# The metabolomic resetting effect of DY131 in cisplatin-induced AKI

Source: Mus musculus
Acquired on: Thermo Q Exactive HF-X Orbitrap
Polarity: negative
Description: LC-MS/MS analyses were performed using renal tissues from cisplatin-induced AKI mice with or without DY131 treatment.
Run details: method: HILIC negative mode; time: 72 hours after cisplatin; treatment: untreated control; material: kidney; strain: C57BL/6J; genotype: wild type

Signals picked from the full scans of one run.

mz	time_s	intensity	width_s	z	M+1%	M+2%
345.079	256	2.2e4	12	-	-	-
167.012	257	7.2e4	4	-	-	-
387.202	257	6.4e4	4	1	22	-
203.022	257	4.1e4	21	-	-	-
103.980	257	3.8e4	21	-	-	-
290.001	257	3.6e4	12	-	-	-
154.036	257	1.9e4	7	-	-	-
318.060	257	1.6e4	9	-	-	-
102.026	258	1.2e5	29	-	-	-
116.070	258	7.3e4	21	-	-	-
177.979	258	6.3e4	34	-	-	-
194.045	258	5.7e4	7	-	-	-
218.006	258	5.0e4	20	-	-	-
214.015	258	3.7e4	6	-	-	-
172.060	258	1.9e4	12	-	-	-
224.051	258	1.6e4	8	-	-	-
183.026	258	1.3e4	8	-	-	-
146.965	258	2.2e5	21	-	-	-
220.064	259	1.1e5	4	-	-	-
246.991	259	7.3e4	4	-	-	-
568.268	260	8.9e4	5	-	-	-
86.024	260	5.6e4	12	-	-	-
71.013	260	1.2e4	8	-	-	-
242.077	261	1.6e5	4	-	-	-
159.065	261	2.3e4	6	-	-	-
148.905	261	1.3e4	10	-	-	-
174.076	262	9.1e4	4	-	-	-
218.041	262	5.7e4	8	-	-	-
264.073	262	1.6e4	16	-	-	-
643.286	263	1.9e5	5	1	40	-
148.039	263	6.7e4	61	-	-	-
172.097	263	2.7e4	7	-	-	-
177.033	264	1.4e5	6	-	-	-
186.076	264	1.4e5	5	-	-	-
153.029	264	8.8e4	5	-	-	-
225.149	264	6.9e4	4	-	-	-
256.093	264	3.3e4	8	-	-	-
185.056	264	3.2e4	8	-	-	-
520.267	264	2.6e4	5	-	-	-
250.144	264	2.2e4	38	-	-	-
214.107	264	2.1e4	15	-	-	-
182.081	264	1.8e4	19	-	-	-
621.303	265	1.5e5	5	-	-	-
227.201	265	2.3e4	25	-	-	-
116.933	266	2.0e5	47	-	-	-
96.959	266	1.5e5	27	-	-	-
254.114	266	1.1e5	10	-	-	-
95.951	266	9.0e4	12	-	-	-
202.071	266	3.6e4	10	-	-	-
311.169	266	3.6e4	28	-	-	-
82.953	266	3.0e4	21	-	-	-
230.996	267	1.1e5	7	-	-	-
94.979	267	9.1e4	32	-	-	-
179.037	267	5.0e4	19	-	-	-
159.029	267	2.0e4	5	-	-	-
188.055	267	2.0e4	7	-	-	-
595.288	268	5.8e4	4	-	-	-
82.029	268	1.9e4	15	-	-	-
238.021	269	1.0e5	4	-	-	-
126.018	269	7.3e4	7	-	-	-
88.039	271	2.2e5	11	-	-	-
131.994	271	2.1e5	22	-	-	-
206.048	271	1.4e5	5	-	-	-
144.029	271	8.3e4	9	-	-	-
206.154	271	4.9e4	70	-	-	-
270.109	271	2.8e4	5	-	-	-
175.096	271	2.5e4	6	-	-	-
402.071	271	1.6e4	5	-	-	-
224.051	271	1.4e4	7	-	-	-
319.139	272	2.2e5	4	-	-	-
314.064	272	1.7e5	7	-	-	-
278.088	272	1.7e5	8	-	-	-
308.077	272	1.1e5	13	-	-	-
496.268	272	1.0e5	5	-	-	-
316.062	272	6.4e4	7	-	-	-
140.034	272	5.3e4	11	-	-	-
172.957	272	3.8e4	36	-	-	-
150.055	272	3.1e4	9	-	-	-
170.045	272	2.7e4	8	-	-	-
200.092	273	9.1e4	22	-	-	-
619.288	273	8.7e4	4	-	-	-
86.006	273	7.1e4	14	-	-	-
116.034	273	7.0e4	14	-	-	-
212.067	273	2.4e4	17	-	-	-
183.102	273	1.7e4	5	-	-	-
84.008	273	1.4e4	6	-	-	-
132.867	273	3.6e4	19	-	-	-
137.035	273	3.3e4	12	-	-	-
297.061	273	2.9e4	6	-	-	-
160.039	273	2.9e4	18	-	-	-
409.235	273	2.6e4	5	-	-	-
185.081	273	2.2e4	13	-	-	-
254.014	274	5.8e4	15	-	-	-
154.036	274	2.1e4	16	-	-	-
234.975	274	2.0e4	15	-	-	-
263.088	274	1.4e4	7	-	-	-
283.077	275	2.2e5	7	-	-	-
256.058	275	1.0e5	6	-	-	-
218.006	275	6.6e4	15	-	-	-
91.028	275	3.3e4	40	-	-	-
